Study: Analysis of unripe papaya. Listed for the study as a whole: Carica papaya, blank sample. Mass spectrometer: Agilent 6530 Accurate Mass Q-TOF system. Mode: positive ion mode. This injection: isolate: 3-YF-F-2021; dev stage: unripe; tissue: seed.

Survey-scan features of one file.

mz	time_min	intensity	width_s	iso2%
152.035	11.92	1.7e3	40	-
157.965	11.94	1.2e3	9	-
129.023	11.96	1.3e3	4	-
153.948	11.97	1.5e3	44	-
182.979	11.98	1.7e3	4	-
182.978	12.01	1.8e3	8	-
176.928	12.01	1.3e3	23	-
116.052	12.05	1.8e3	23	-
129.020	12.07	1.6e3	25	-
128.951	12.08	1.3e3	5	-
130.966	12.09	1.6e3	2	-
223.985	12.10	1.5e3	2	-
153.031	12.13	1.2e3	7	-
185.062	12.14	1.2e3	16	-
140.953	12.16	1.6e3	4	-
116.052	12.16	1.5e3	31	-
140.957	12.17	1.4e3	4	-
59.050	12.18	1.2e3	3	-
128.950	12.20	1.4e3	22	-
182.977	12.25	1.7e3	2	-
140.956	12.29	1.3e3	5	-
128.948	12.33	1.2e3	3	-
133.066	12.35	1.5e3	15	-
140.955	12.36	1.5e3	3	-
149.043	12.37	2.3e3	69	-
152.035	12.39	1.6e3	35	-
223.985	12.40	1.3e3	2	-
129.019	12.40	1.2e3	8	-
182.978	12.44	1.9e3	2	-
175.973	12.45	1.2e3	12	-
182.976	12.47	1.6e3	16	-
128.951	12.48	1.2e3	33	-
223.987	12.51	1.7e3	38	-
133.066	12.52	1.6e3	14	-
175.975	12.53	1.4e3	4	-
153.031	12.60	1.4e3	23	-
231.168	12.60	2.5e3	12	-
140.954	12.61	1.5e3	15	-
140.957	12.67	1.2e3	2	-
130.963	12.68	1.3e3	3	-
182.978	12.69	1.6e3	4	-
153.033	12.70	1.2e3	2	-
384.248	12.78	1.2e3	4	-
133.067	12.78	1.5e3	4	-
130.965	12.78	1.3e3	6	-
153.951	12.79	1.4e3	3	-
232.977	12.79	1.3e3	4	-
223.987	12.81	1.5e3	7	-
384.248	12.81	1.5e3	8	-
140.955	12.82	1.3e3	2	-
143.000	12.84	2.9e3	93	-
116.052	12.88	1.2e3	9	-
153.032	12.88	1.2e3	24	-
182.978	12.89	1.8e3	9	-
153.948	12.89	1.2e3	4	-
232.977	12.91	1.5e3	5	-
140.953	12.91	1.3e3	5	-
232.981	12.91	1.5e3	3	-
149.044	12.95	1.6e3	22	-
140.953	12.98	1.4e3	8	-
152.037	13.04	1.3e3	4	-
182.975	13.05	2.2e3	5	-
130.964	13.06	1.4e3	19	-
232.978	13.06	1.3e3	6	-
128.024	13.07	1.5e3	17	-
151.948	13.08	1.8e3	60	-
153.948	13.09	1.3e3	13	-
182.975	13.12	1.3e3	4	-
140.953	13.13	1.4e3	9	-
223.987	13.16	1.7e3	7	-
129.020	13.17	1.4e3	17	-
158.000	13.18	1.9e3	38	-
182.977	13.19	1.8e3	2	-
153.033	13.20	1.2e3	9	-
223.986	13.22	1.5e3	8	-
182.975	13.25	1.3e3	4	-
152.037	13.25	1.2e3	3	-
114.090	13.28	3.5e3	9	-
128.024	13.30	1.3e3	38	-
223.104	13.30	1.2e3	4	-
153.948	13.31	1.3e3	32	-
223.988	13.34	1.4e3	2	-
182.975	13.36	1.6e3	4	-
140.953	13.37	1.6e3	17	-
229.151	13.37	1.4e3	10	-
223.986	13.38	1.4e3	7	-
152.035	13.41	1.3e3	25	-
153.032	13.42	1.2e3	5	-
315.102	13.45	1.5e3	2	-
384.246	13.45	1.3e3	8	-
229.153	13.48	1.5e3	15	-
182.975	13.48	1.4e3	9	-
128.950	13.51	1.4e3	30	-
135.043	13.53	2.0e3	2	-
346.146	13.53	1.3e3	6	-
190.054	13.53	1.2e3	2	-
419.245	13.55	1.4e3	3	-
316.108	13.55	2.6e3	7	-
198.061	13.55	2.1e3	6	-
177.029	13.55	3.6e3	8	-
419.242	13.55	1.5e3	16	-
143.004	13.56	2.1e3	8	-
279.083	13.56	1.2e3	6	-
135.043	13.57	3.4e3	7	-
383.079	13.57	3.4e3	7	-
353.060	13.57	3.4e3	6	-
189.553	13.57	2.2e3	7	-
399.057	13.57	1.3e3	7	-
163.058	13.57	3.5e3	5	-
148.074	13.57	1.4e3	8	-
85.028	13.58	1.3e3	7	-
145.047	13.59	2.3e3	8	-
334.135	13.59	1.7e3	7	-
160.034	13.59	1.2e3	2	-
170.043	13.60	1.5e3	6	-
140.955	13.61	1.2e3	2	-
300.096	13.62	1.3e3	2	-
299.096	13.63	3.5e3	7	-
170.046	13.63	1.3e3	1	-
136.060	13.64	1.9e3	7	-
300.092	13.64	1.3e3	5	-
140.954	13.65	1.2e3	6	-
182.977	13.69	1.6e3	5	-
130.964	13.71	1.6e3	44	-
158.000	13.72	1.8e3	18	-
146.059	13.77	2.0e3	7	-
144.078	13.77	1.3e3	7	-
159.090	13.79	1.8e3	7	-
153.031	13.79	1.2e3	25	-
182.972	13.80	1.3e3	7	-
158.000	13.81	1.7e3	10	-
140.954	13.81	1.2e3	5	-
209.090	13.84	1.2e3	9	-
157.081	13.84	1.2e3	7	-
142.999	13.86	2.7e3	85	-
434.234	13.86	2.5e3	22	-
182.976	13.86	1.3e3	2	-
223.987	13.88	1.5e3	12	-
168.049	13.89	3.0e3	94	-
274.199	13.91	1.9e3	5	-
223.988	13.92	1.4e3	2	-
140.955	13.94	1.1e3	4	-
182.972	13.97	1.2e3	6	-
140.955	14.01	1.3e3	4	-
140.953	14.04	1.5e3	8	-
151.950	14.04	1.4e3	6	-
182.975	14.05	1.2e3	9	-
419.242	14.06	1.5e3	17	-
218.101	14.08	1.6e3	6	-
152.036	14.10	1.2e3	7	-
149.044	14.11	1.4e3	9	-
234.094	14.11	1.4e3	3	-
117.090	14.16	1.4e3	14	-
152.035	14.18	1.4e3	7	-
157.082	14.20	1.4e3	15	-
223.989	14.21	1.2e3	2	-
182.968	14.23	1.2e3	2	-
223.984	14.25	1.2e3	2	-
152.035	14.28	1.3e3	8	-
135.100	14.29	1.9e3	41	-
59.049	14.30	2.6e3	46	-
223.986	14.34	1.5e3	42	-
122.963	14.35	2.1e3	205	-
140.953	14.35	1.6e3	11	-
256.188	14.35	1.9e3	7	-
295.129	14.37	1.2e3	3	-
158.000	14.39	1.9e3	39	-
595.139	14.40	1.3e3	6	-
182.974	14.40	1.4e3	12	-
182.969	14.45	1.3e3	1	-
128.024	14.45	1.2e3	10	-
140.954	14.46	1.2e3	3	-
182.973	14.47	1.4e3	2	-
140.953	14.48	1.2e3	7	-
96.961	14.50	1.4e3	7	-
420.248	14.52	1.4e3	3	-
155.152	14.52	2.7e3	8	-
129.019	14.52	1.2e3	2	-
158.000	14.55	1.6e3	40	-
128.950	14.55	1.2e3	38	-
182.968	14.59	1.1e3	2	-
140.952	14.61	1.5e3	5	-
182.973	14.62	1.3e3	5	-
114.091	14.63	1.2e3	19	-
152.036	14.67	1.2e3	21	-
272.184	14.71	1.8e3	8	-
140.954	14.72	1.4e3	6	-
182.966	14.73	1.4e3	2	-
176.550	14.75	1.3e3	5	-
367.075	14.75	3.5e3	5	-
128.022	14.75	1.2e3	1	-
149.047	14.75	1.2e3	7	-
167.069	14.76	1.9e3	4	-
184.036	14.76	1.6e3	5	-
176.048	14.77	3.3e3	5	-
221.125	14.78	2.7e3	6	-
112.006	14.78	2.1e3	72	-
153.948	14.79	1.3e3	14	-
140.952	14.80	1.2e3	8	-
316.207	14.86	1.1e3	2	-
